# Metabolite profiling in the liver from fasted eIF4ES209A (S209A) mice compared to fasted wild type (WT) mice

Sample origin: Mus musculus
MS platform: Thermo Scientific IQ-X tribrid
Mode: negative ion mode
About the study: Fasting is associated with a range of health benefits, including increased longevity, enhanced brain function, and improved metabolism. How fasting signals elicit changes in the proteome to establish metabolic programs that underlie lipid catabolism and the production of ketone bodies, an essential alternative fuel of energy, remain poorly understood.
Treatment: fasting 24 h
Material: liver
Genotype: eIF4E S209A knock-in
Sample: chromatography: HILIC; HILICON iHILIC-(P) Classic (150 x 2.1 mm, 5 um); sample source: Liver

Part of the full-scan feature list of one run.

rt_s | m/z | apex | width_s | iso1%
170 | 135.044 | 5.1e4 | 11 | -
170 | 114.020 | 4.4e4 | 9 | -
170 | 284.056 | 3.1e4 | 9 | -
170 | 230.104 | 3.1e4 | 11 | -
170 | 404.193 | 2.7e4 | 12 | -
170 | 267.146 | 2.3e4 | 11 | -
170 | 153.019 | 2.3e4 | 8 | -
170 | 459.167 | 2.0e4 | 11 | -
170 | 107.050 | 2.0e4 | 11 | -
170 | 497.166 | 1.9e4 | 8 | -
170 | 270.061 | 1.9e4 | 11 | -
170 | 168.067 | 1.7e4 | 14 | -
170 | 320.045 | 1.7e4 | 11 | -
170 | 108.997 | 1.6e4 | 8 | -
170 | 107.036 | 1.4e4 | 9 | -
172 | 174.077 | 2.0e5 | 11 | 7
172 | 594.241 | 1.6e5 | 23 | 31
172 | 297.615 | 7.9e4 | 19 | 35
172 | 261.055 | 6.1e4 | 23 | 12
172 | 173.082 | 5.5e4 | 14 | -
172 | 99.045 | 5.0e4 | 11 | -
172 | 116.035 | 5.0e4 | 14 | -
172 | 274.093 | 3.4e4 | 11 | -
172 | 225.150 | 2.8e4 | 12 | -
172 | 236.024 | 2.0e4 | 8 | -
172 | 221.093 | 1.9e4 | 11 | -
172 | 134.042 | 1.7e4 | 6 | -
173 | 229.145 | 2.2e5 | 11 | 13
173 | 114.069 | 1.1e5 | 12 | -
173 | 120.997 | 6.8e4 | 9 | -
173 | 180.034 | 6.8e4 | 19 | -
173 | 395.208 | 3.3e4 | 32 | -
173 | 168.999 | 2.3e4 | 8 | -
173 | 423.178 | 1.7e4 | 20 | -
175 | 304.097 | 2.3e5 | 19 | 11
175 | 207.994 | 9.8e4 | 20 | 16
175 | 112.040 | 6.7e4 | 43 | -
175 | 82.030 | 3.4e4 | 11 | -
175 | 240.018 | 1.8e4 | 11 | -
175 | 114.570 | 1.7e4 | 11 | -
177 | 325.108 | 1.2e5 | 15 | 13
177 | 189.004 | 9.7e4 | 9 | -
177 | 188.057 | 5.9e4 | 14 | -
177 | 161.009 | 4.4e4 | 11 | -
177 | 288.930 | 3.2e4 | 11 | -
177 | 172.098 | 2.1e4 | 21 | -
177 | 379.016 | 1.9e4 | 6 | -
177 | 435.141 | 1.5e4 | 19 | -
178 | 160.062 | 1.2e5 | 14 | 7
178 | 86.025 | 3.2e4 | 35 | -
180 | 151.007 | 3.4e4 | 12 | -
184 | 191.020 | 2.4e5 | 30 | 6
184 | 165.019 | 2.3e5 | 26 | -
184 | 117.019 | 1.5e5 | 12 | -
184 | 117.056 | 1.4e5 | 15 | 5
184 | 74.025 | 1.4e5 | 21 | -
184 | 222.077 | 1.3e5 | 9 | 11
184 | 121.030 | 1.3e5 | 38 | 6
184 | 122.976 | 1.3e5 | 32 | -
184 | 222.044 | 1.3e5 | 9 | -
184 | 215.067 | 1.2e5 | 14 | 8
184 | 190.018 | 1.1e5 | 46 | -
184 | 293.078 | 1.1e5 | 11 | -
184 | 144.030 | 8.8e4 | 8 | -
184 | 239.140 | 7.6e4 | 14 | 14
184 | 271.155 | 7.3e4 | 8 | -
184 | 101.024 | 7.1e4 | 43 | -
184 | 157.051 | 7.0e4 | 35 | -
184 | 455.204 | 7.0e4 | 20 | 32
184 | 220.029 | 6.1e4 | 32 | -
184 | 184.062 | 6.0e4 | 12 | -
184 | 302.136 | 5.4e4 | 17 | -
184 | 111.009 | 5.3e4 | 43 | -
184 | 243.099 | 5.1e4 | 12 | -
184 | 252.088 | 4.8e4 | 11 | -
184 | 76.970 | 4.6e4 | 18 | -
184 | 88.988 | 4.6e4 | 31 | -
184 | 96.009 | 4.5e4 | 40 | -
184 | 307.104 | 4.4e4 | 9 | -
184 | 261.044 | 3.8e4 | 11 | -
184 | 100.040 | 3.7e4 | 43 | -
184 | 171.078 | 3.7e4 | 11 | -
184 | 189.034 | 3.7e4 | 12 | -
184 | 288.128 | 3.6e4 | 24 | 25
184 | 377.588 | 3.4e4 | 12 | -
184 | 263.044 | 3.4e4 | 6 | -
184 | 122.072 | 3.3e4 | 43 | -
184 | 160.007 | 3.2e4 | 14 | -
184 | 208.986 | 3.2e4 | 25 | -
184 | 377.142 | 3.1e4 | 15 | -
184 | 303.072 | 2.8e4 | 12 | -
184 | 100.004 | 2.8e4 | 12 | -
184 | 155.046 | 2.7e4 | 11 | -
184 | 83.014 | 2.5e4 | 26 | -
184 | 124.040 | 2.4e4 | 27 | -
184 | 235.170 | 2.3e4 | 17 | -
184 | 427.172 | 2.3e4 | 15 | -
184 | 199.170 | 2.3e4 | 17 | -
184 | 265.148 | 2.3e4 | 15 | -
184 | 293.176 | 2.2e4 | 15 | -
